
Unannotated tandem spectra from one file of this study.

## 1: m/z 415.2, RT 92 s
415.1; 1% | 415.2; 100% | 415.4; 1%

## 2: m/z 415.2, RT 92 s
185.0; 1% | 220.1; 1% | 221.1; 1% | 415.2; 100%

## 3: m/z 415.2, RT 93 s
215.9; 1% | 415.1; 1% | 415.2; 100%

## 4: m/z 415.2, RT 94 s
130.1; 1% | 215.9; 2% | 215.9; 2% | 304.3; 1% | 415.2; 100%

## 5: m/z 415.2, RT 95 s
51.5; 4% | 79.3; 4% | 95.4; 4% | 126.7; 4% | 141.5; 4% | 173.9; 4% | 220.1; 5% | 356.8; 4% | 385.0; 4% | 415.2; 100%

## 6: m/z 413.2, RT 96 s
63.5; 88% | 67.1; 93% | 198.5; 100%

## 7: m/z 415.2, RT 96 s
50.9; 2% | 103.8; 2% | 105.3; 2% | 122.0; 2% | 161.8; 2% | 172.2; 2% | 202.9; 2% | 207.3; 2% | 215.9; 11% | 261.9; 2% | 292.9; 2% | 304.3; 2% | 415.2; 100%

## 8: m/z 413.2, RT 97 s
63.9; 75% | 70.1; 100%

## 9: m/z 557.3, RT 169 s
77.2; 8% | 88.6; 7% | 92.7; 8% | 98.0; 9% | 102.0; 8% | 154.7; 8% | 191.2; 8% | 220.1; 14% | 260.7; 8% | 423.6; 9% | 527.3; 35% | 557.3; 100%

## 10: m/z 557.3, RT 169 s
56.0; 45% | 59.6; 51% | 66.8; 51% | 68.5; 56% | 82.5; 53% | 84.9; 46% | 107.3; 51% | 154.5; 65% | 220.1; 100% | 253.2; 55% | 262.7; 64% | 554.2; 58%

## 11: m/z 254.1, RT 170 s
64.5; 11% | 101.3; 11% | 114.1; 11% | 117.7; 12% | 119.5; 13% | 141.1; 100% | 165.8; 12% | 174.0; 14% | 215.0; 63% | 215.0; 23% | 219.6; 12% | 254.1; 43%

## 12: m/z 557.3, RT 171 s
52.4; 62% | 59.5; 63% | 62.4; 57% | 70.7; 62% | 71.5; 66% | 97.6; 58% | 115.5; 73% | 190.3; 73% | 206.7; 67% | 207.8; 64% | 220.1; 100% | 332.0; 68% | 492.1; 70%

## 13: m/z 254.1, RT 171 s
50.6; 2% | 50.7; 3% | 73.3; 2% | 101.1; 3% | 108.1; 5% | 141.1; 99% | 141.3; 3% | 152.9; 3% | 154.1; 10% | 183.1; 2% | 215.0; 13% | 215.0; 7% | 254.1; 100%

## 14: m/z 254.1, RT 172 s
59.8; 11% | 60.3; 9% | 66.9; 10% | 79.0; 9% | 89.8; 11% | 110.4; 12% | 141.1; 100% | 169.2; 12% | 220.1; 18% | 254.1; 16%

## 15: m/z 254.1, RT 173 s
57.3; 4% | 64.4; 4% | 109.7; 4% | 124.6; 4% | 135.2; 3% | 141.1; 100% | 151.0; 4% | 178.2; 5% | 192.2; 4% | 197.2; 4% | 218.1; 6% | 254.1; 100%

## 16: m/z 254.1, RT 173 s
51.5; 24% | 57.3; 21% | 60.9; 20% | 89.3; 20% | 141.1; 100% | 141.4; 19% | 188.7; 20% | 194.8; 21% | 252.2; 24% | 254.1; 30%

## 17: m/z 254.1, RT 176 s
53.8; 100% | 54.1; 96% | 183.8; 95%

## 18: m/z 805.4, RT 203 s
71.5; 3% | 89.5; 1% | 89.5; 1% | 185.0; 11% | 304.2; 1% | 304.3; 1% | 599.4; 28% | 643.3; 2% | 643.4; 100% | 643.5; 1% | 710.4; 1% | 805.4; 45%

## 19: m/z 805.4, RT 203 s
58.2; 6% | 62.7; 6% | 68.7; 6% | 70.4; 6% | 154.7; 7% | 173.0; 8% | 185.0; 56% | 205.2; 6% | 220.1; 9% | 221.5; 7% | 599.4; 100% | 643.4; 97%

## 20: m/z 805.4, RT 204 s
60.0; 60% | 84.8; 63% | 90.4; 69% | 90.8; 69% | 98.9; 64% | 116.5; 65% | 116.7; 77% | 164.3; 78% | 183.7; 74% | 199.3; 75% | 220.1; 100% | 436.2; 69% | 445.9; 72% | 791.5; 70%

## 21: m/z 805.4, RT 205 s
70.3; 9% | 74.4; 9% | 100.6; 9% | 116.8; 8% | 185.0; 34% | 231.2; 9% | 250.2; 8% | 331.5; 9% | 599.4; 85% | 643.4; 100%

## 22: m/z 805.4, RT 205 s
59.1; 46% | 65.6; 51% | 109.8; 47% | 136.9; 50% | 146.1; 53% | 147.6; 49% | 173.6; 49% | 205.0; 57% | 218.4; 62% | 220.1; 100% | 468.2; 66% | 559.0; 53% | 573.1; 59%

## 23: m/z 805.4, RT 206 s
60.8; 17% | 67.4; 18% | 73.3; 15% | 83.0; 15% | 106.3; 16% | 185.0; 18% | 185.9; 15% | 220.1; 29% | 255.9; 16% | 509.5; 18% | 599.4; 88% | 643.4; 100%

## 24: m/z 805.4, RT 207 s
66.1; 2% | 66.9; 2% | 72.5; 3% | 73.1; 3% | 77.9; 3% | 78.6; 2% | 85.5; 3% | 95.0; 3% | 106.8; 2% | 108.3; 3% | 122.9; 3% | 185.0; 5% | 253.5; 3% | 304.2; 10% | 341.3; 3% | 596.4; 3% | 599.4; 30% | 643.4; 100% | 805.4; 43%

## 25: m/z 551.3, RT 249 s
61.3; 1% | 113.0; 3% | 151.0; 2% | 185.0; 3% | 201.0; 45% | 203.1; 76% | 215.0; 3% | 215.0; 1% | 243.2; 5% | 245.2; 4% | 371.2; 100% | 373.2; 98% | 389.2; 5% | 423.2; 33% | 423.3; 1% | 551.3; 52%

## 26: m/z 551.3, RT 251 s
83.2; 4% | 95.0; 8% | 109.1; 5% | 112.0; 4% | 113.0; 7% | 185.0; 20% | 201.0; 44% | 203.1; 100% | 365.0; 6% | 371.2; 22% | 389.2; 5% | 394.0; 6%

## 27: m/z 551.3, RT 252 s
50.4; 2% | 58.9; 2% | 77.2; 2% | 84.4; 2% | 89.6; 2% | 121.8; 2% | 135.9; 2% | 146.5; 2% | 185.0; 2% | 201.0; 43% | 203.1; 66% | 215.0; 16% | 243.2; 7% | 304.3; 3% | 371.2; 100% | 373.2; 93% | 389.2; 3% | 423.2; 32% | 551.3; 53%

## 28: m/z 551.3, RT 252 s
56.3; 18% | 59.9; 19% | 76.6; 15% | 82.2; 16% | 87.1; 19% | 103.7; 18% | 110.2; 18% | 116.9; 17% | 203.1; 100% | 205.5; 19% | 209.8; 23% | 210.5; 19%

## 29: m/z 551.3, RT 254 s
52.3; 14% | 58.3; 14% | 58.9; 13% | 61.1; 14% | 65.3; 15% | 83.9; 15% | 98.8; 14% | 107.4; 14% | 118.4; 13% | 158.5; 14% | 181.5; 17% | 201.0; 63% | 203.1; 79% | 215.0; 62% | 215.0; 56% | 250.2; 14% | 304.2; 27% | 371.2; 100% | 373.2; 98% | 475.2; 16% | 551.3; 63%

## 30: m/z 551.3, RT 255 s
83.2; 16% | 84.1; 14% | 112.2; 13% | 129.1; 12% | 134.3; 15% | 160.4; 14% | 203.1; 31% | 215.0; 100% | 233.0; 14% | 304.2; 20% | 371.2; 59% | 423.2; 19% | 551.3; 26%
